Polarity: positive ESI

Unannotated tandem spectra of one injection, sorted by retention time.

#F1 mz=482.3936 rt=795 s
283.1711 100
226.9505 48
465.3737 28
220.9408 23
346.8902 21
232.9009 18
280.8921 18
364.0387 18
195.1245 17
226.9818 17
225.0577 16
482.4001 15
369.0252 14
364.1113 13
241.1967 12
284.1975 12
203.0627 11
288.9200 11
373.8677 11
391.9864 11
215.2262 11
219.1176 11

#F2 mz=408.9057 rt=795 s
195.1205 100
272.9440 69
226.9538 21
216.9227 20
270.9694 19
311.0353 18
220.9308 17
341.0343 17
225.0565 17
200.9668 14
250.1822 13
272.9840 13
300.9588 13
372.1913 13
407.3824 12
358.8319 12
381.0261 12
227.1987 12
278.8705 11
304.9848 11
379.0237 11
204.9518 11

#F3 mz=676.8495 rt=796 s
226.9508 100
200.9509 72
495.2656 32
225.0538 29
362.9321 26
663.4528 26
430.9167 25
226.9723 21
472.9015 20
336.9271 15
201.9561 15
571.2291 14
346.9420 13
216.9270 13
277.7979 12
369.2035 12
313.2824 12
392.8901 11
465.0041 11
566.8618 11
226.0556 11
265.9232 11

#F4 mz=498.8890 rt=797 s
226.9512 100
225.0542 19
362.9216 15
283.1742 8
227.9590 6
361.0215 5
284.1767 5
293.0580 5
227.0534 4
265.0516 3
293.0390 3
294.9475 3
362.8607 3
226.0556 3
441.2955 3
361.0535 3
227.0418 3
329.0527 2
465.9421 2
289.1817 2
363.0197 2

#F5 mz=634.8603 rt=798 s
226.9503 100
362.9262 53
430.9126 53
225.0518 30
362.9484 14
200.9509 13
216.9234 8
361.0233 7
498.9029 7
294.9257 6
415.8693 6
294.9409 6
242.9300 6
228.9578 5
227.9572 5
280.9437 5
362.9742 5
265.0403 5
427.9442 5
488.8687 4
598.9423 4
570.8377 4

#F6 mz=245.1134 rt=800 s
230.0427 100
219.1856 88
227.0695 84
205.0921 69
216.1345 66
203.0693 62
243.1095 56
226.1915 50
203.7832 47

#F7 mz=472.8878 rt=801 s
200.9534 100
225.0547 19
226.9520 19
336.9242 11
470.3337 10
294.9099 7
268.8997 7
267.1017 7
272.9409 7
339.0595 6
288.9227 6
293.0375 6
301.8544 6
471.3353 6
222.8809 5
334.9545 5
282.8521 5
371.1112 5
361.0188 5
249.1929 5
278.9472 5
319.0282 5

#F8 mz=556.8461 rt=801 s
226.9494 100
371.2324 62
352.8966 47
225.0566 34
362.9221 30
423.0042 26
242.9266 26
288.9185 25
471.8041 22
284.9577 21
257.2507 20
198.9569 19
322.9858 18
361.0470 17
227.9552 16
352.9228 16
306.9587 16
336.9213 15
424.8243 15
359.9507 15
272.9334 14
336.7922 14

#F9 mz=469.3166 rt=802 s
283.1738 100
245.1183 69
226.9498 66
200.9515 64
226.9617 30
265.0403 20
245.1452 19
247.1220 19
284.1834 19
466.5122 19
246.1286 18
250.8933 17
434.9723 17
291.2549 15
332.0598 14
366.7479 14
303.9378 14
395.3517 14
246.1454 13
268.9674 13
398.8842 13
429.1738 13

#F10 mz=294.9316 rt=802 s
225.0516 100
226.9497 68
203.0708 24
204.0766 12
264.2683 12
255.0237 12
206.8871 11
214.0645 11
227.9607 11
293.1075 11
257.0420 10
199.0170 10
221.1890 10
228.9510 10
250.2669 9
279.3181 9
204.0543 9
277.1477 9
226.0534 9
226.8965 9
254.1517 9
267.2329 9

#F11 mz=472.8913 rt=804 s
200.9507 100
226.9510 75
336.9258 28
272.9586 18
226.9722 18
232.8892 16
268.9002 16
226.8996 15
470.3182 14
256.9623 13
294.9246 12
220.9091 11
304.8913 11
225.0512 10
230.9967 10
415.2618 10
395.9607 9
218.2054 9
236.9765 9
332.8205 9
379.0386 9
405.0500 9

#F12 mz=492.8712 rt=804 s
288.9241 100
226.9470 26
225.0497 19
226.9673 18
422.9984 16
218.9176 12
290.9273 12
356.9214 11
424.8991 11
355.0103 9
288.9727 9
284.9903 9
254.9039 8
280.8783 8
298.9201 8
314.8314 7
326.9928 7
394.1503 7
425.1431 7
296.8698 7
297.7963 7
325.9611 7
